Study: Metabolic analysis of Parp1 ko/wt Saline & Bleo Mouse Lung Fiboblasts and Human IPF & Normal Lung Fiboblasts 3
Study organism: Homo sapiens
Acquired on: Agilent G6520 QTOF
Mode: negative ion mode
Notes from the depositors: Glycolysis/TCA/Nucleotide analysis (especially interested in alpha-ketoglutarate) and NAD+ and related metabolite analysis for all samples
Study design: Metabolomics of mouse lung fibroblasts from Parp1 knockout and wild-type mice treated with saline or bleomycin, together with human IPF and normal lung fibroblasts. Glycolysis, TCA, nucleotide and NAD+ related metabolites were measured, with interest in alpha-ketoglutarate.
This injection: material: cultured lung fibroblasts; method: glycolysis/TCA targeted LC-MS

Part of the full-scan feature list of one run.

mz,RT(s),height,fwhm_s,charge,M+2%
711.641,126,3.7e3,24,-,-
642.571,126,3.6e3,22,-,-
814.617,126,3.6e3,6,-,-
699.525,127,2.6e4,23,1,-
758.578,127,1.4e4,18,1,29
417.318,127,8.9e3,27,1,-
599.519,127,7.5e3,20,-,-
714.550,127,5.6e3,21,1,-
824.595,127,3.7e3,14,-,-
706.634,128,2.1e5,21,1,-
703.551,128,2.0e5,22,-,-
704.591,128,1.1e5,20,1,-
708.648,128,1.1e5,20,1,14
679.542,128,4.7e4,17,-,-
651.519,128,4.2e4,22,-,-
59.014,128,4.1e4,26,1,-
675.517,128,3.7e4,23,1,-
536.503,128,3.7e4,20,1,14
415.304,128,3.5e4,27,1,-
701.535,128,3.0e4,23,-,-
624.555,128,2.5e4,20,-,-
727.552,128,1.6e4,23,-,-
550.518,128,1.5e4,21,1,-
594.509,128,1.5e4,23,1,-
702.562,128,1.4e4,18,-,-
722.661,128,1.1e4,18,1,-
725.534,128,7.6e3,25,-,-
279.232,128,7.6e3,22,-,-
622.544,128,7.3e3,23,-,-
463.303,128,7.2e3,27,1,-
618.581,128,6.9e3,22,1,-
695.635,128,6.0e3,20,-,-
725.643,128,5.0e3,21,-,-
552.504,128,4.8e3,21,1,46
592.564,128,4.7e3,21,-,-
726.648,128,4.4e3,17,-,-
649.499,128,4.2e3,24,-,-
796.595,128,3.9e3,15,-,-
662.628,128,3.7e3,16,-,-
646.612,129,5.2e4,21,1,-
437.289,129,4.0e4,27,1,-
255.232,129,3.6e4,23,1,3
648.626,129,2.8e4,20,1,-
677.529,129,2.3e4,23,-,-
644.596,129,2.1e4,22,1,-
389.289,129,2.0e4,27,1,-
281.248,129,1.6e4,22,1,-
413.287,129,1.5e4,23,1,-
283.263,129,1.4e4,27,1,-
303.232,129,1.1e4,22,-,-
285.221,129,1.1e4,22,1,-
439.302,129,1.0e4,25,-,-
620.596,129,9.8e3,20,1,-
808.662,129,9.0e3,19,1,-
564.534,129,7.0e3,20,1,21
811.682,129,6.7e3,19,-,-
782.649,129,6.5e3,20,1,31
664.618,129,6.5e3,20,-,-
387.274,129,4.8e3,28,-,-
827.631,129,4.7e3,17,-,-
253.217,129,4.3e3,22,1,-
534.488,129,4.2e3,24,1,-
635.461,134,3.7e3,24,-,-
461.290,135,1.4e4,27,-,-
174.016,135,9.6e3,23,-,-
465.320,136,5.6e3,27,1,-
405.227,137,4.3e3,20,-,-
462.293,138,4.6e3,27,-,-
253.092,139,4.8e3,23,-,-
445.185,140,5.8e4,22,1,-
473.217,140,2.3e4,23,1,7
429.372,140,5.4e3,23,-,-
313.078,142,9.4e3,29,1,23
165.040,143,1.2e4,29,1,9
199.075,143,8.3e3,15,1,-
239.059,144,1.4e4,29,1,13
229.086,144,1.2e4,15,1,-
223.027,144,1.0e4,29,1,-
267.113,144,4.2e3,18,-,-
123.044,145,4.6e4,17,1,-
121.030,145,2.1e4,18,1,-
656.568,146,2.1e4,11,-,-
657.556,146,1.1e4,11,-,-
658.568,146,8.4e3,11,-,-
670.586,146,6.0e3,11,1,46
215.032,146,4.4e3,22,-,-
682.588,147,1.1e5,11,1,-
684.598,147,7.5e4,11,1,29
680.569,147,4.6e4,10,-,-
679.508,147,3.7e4,10,-,-
586.496,147,2.9e4,11,1,43
629.494,147,1.8e4,13,-,-
421.142,147,1.3e4,12,1,38
600.511,147,1.3e4,11,-,-
603.476,147,1.1e4,13,1,41
631.495,147,8.0e3,13,-,-
630.506,147,7.9e3,13,-,-
391.260,147,7.3e3,11,1,-
570.465,147,7.1e3,11,1,-
700.603,147,6.5e3,8,-,-
602.506,147,6.4e3,11,-,-
668.576,147,4.9e3,11,1,-
572.480,148,7.9e4,12,1,45
449.174,148,4.5e3,12,1,38
365.244,148,4.0e3,13,1,37
896.016,149,7.0e3,26,1,-
601.485,149,6.3e3,15,-,-
479.220,152,1.1e5,12,1,35
955.972,154,4.6e5,20,1,32
119.036,154,2.6e5,16,1,-
727.993,154,1.9e4,18,-,-
855.977,154,1.3e4,18,1,33
581.957,154,4.6e3,19,-,-
715.972,154,3.8e3,15,-,-
996.011,155,2.2e5,24,1,4
966.996,155,2.3e4,26,1,-
940.000,155,2.0e4,17,1,-
982.992,155,1.8e4,25,1,5
827.985,155,6.1e3,18,-,-
840.537,156,9.6e3,4,-,-
842.541,156,7.7e3,4,1,-
332.058,156,3.8e3,14,-,-
530.300,157,1.6e4,6,1,36
558.330,157,7.4e3,7,1,32
796.550,157,6.6e3,8,1,-
153.055,158,2.7e4,8,1,-
409.310,158,1.9e4,7,1,6
199.076,158,8.7e3,7,-,-
596.524,158,7.7e3,7,1,-
708.646,158,4.2e3,22,1,-
554.344,159,5.2e4,6,1,-
259.097,159,4.0e4,10,1,-
229.086,159,4.0e4,7,1,-
582.376,159,2.2e4,6,1,10
706.633,159,9.7e3,10,1,-
580.358,159,7.3e3,6,1,-
817.571,159,6.1e3,7,-,-
356.102,159,4.4e3,11,1,-
814.540,159,4.4e3,9,1,-
552.329,159,3.7e3,9,1,-
602.341,159,3.6e3,7,-,-
802.573,160,2.1e4,16,1,-
761.561,160,1.8e4,5,-,-
818.585,160,1.6e4,8,1,38
800.558,160,1.2e4,11,1,-
846.622,160,3.5e3,11,-,-
774.543,161,4.2e5,15,1,-
772.528,161,2.9e5,12,1,-
790.540,161,2.5e5,15,1,-
776.557,161,1.8e5,17,1,-
792.556,161,1.1e5,16,1,-
788.524,161,1.0e5,13,1,-
770.518,161,2.7e4,11,1,-
786.512,161,1.1e4,14,1,-
804.582,161,1.1e4,18,1,39
798.544,161,9.1e3,10,1,-
327.232,162,4.7e3,13,1,-
746.513,164,7.9e5,15,1,-
762.509,164,2.4e5,15,1,-
760.523,164,2.4e4,16,-,-
748.527,165,5.1e5,16,1,-
764.523,165,1.5e5,16,1,-
778.572,165,6.7e4,23,1,-
794.566,165,4.0e4,22,-,-
750.543,167,4.0e5,18,1,16
720.496,167,4.1e4,15,1,-
732.501,167,4.1e3,17,-,-
722.513,168,5.5e5,15,1,18
766.538,168,3.0e5,18,1,18
738.507,168,1.6e5,15,1,29
736.507,168,3.1e4,16,1,-
734.509,168,5.8e3,16,-,-
712.498,169,5.0e3,14,-,-
795.571,170,1.9e4,20,1,12
303.232,170,4.6e3,18,1,-
714.507,171,5.7e4,14,1,-
726.541,171,4.0e4,20,1,-
289.107,171,2.3e4,13,1,3
742.537,172,5.3e4,19,1,-
698.512,172,2.3e4,15,1,-
782.548,172,4.4e3,7,1,29
808.560,172,3.7e3,10,1,-
716.522,173,6.0e4,19,1,16
688.491,173,1.7e4,15,1,25
672.496,173,8.8e3,16,1,-
700.527,174,7.2e4,21,1,15
744.550,174,3.1e4,26,1,-
728.555,175,1.9e4,31,-,-
729.558,178,8.1e3,34,1,-
761.560,178,5.5e3,27,-,-
498.928,179,4.7e3,9,-,-
319.117,181,5.2e3,17,1,-
302.065,182,6.3e3,28,1,-
674.506,182,4.6e3,17,-,-
865.501,183,8.0e4,11,1,-
867.514,183,4.3e4,12,1,-
841.501,184,2.5e4,13,1,-
709.483,184,5.4e3,15,1,-
134.047,185,9.4e3,33,-,-
253.092,185,5.3e3,30,1,-
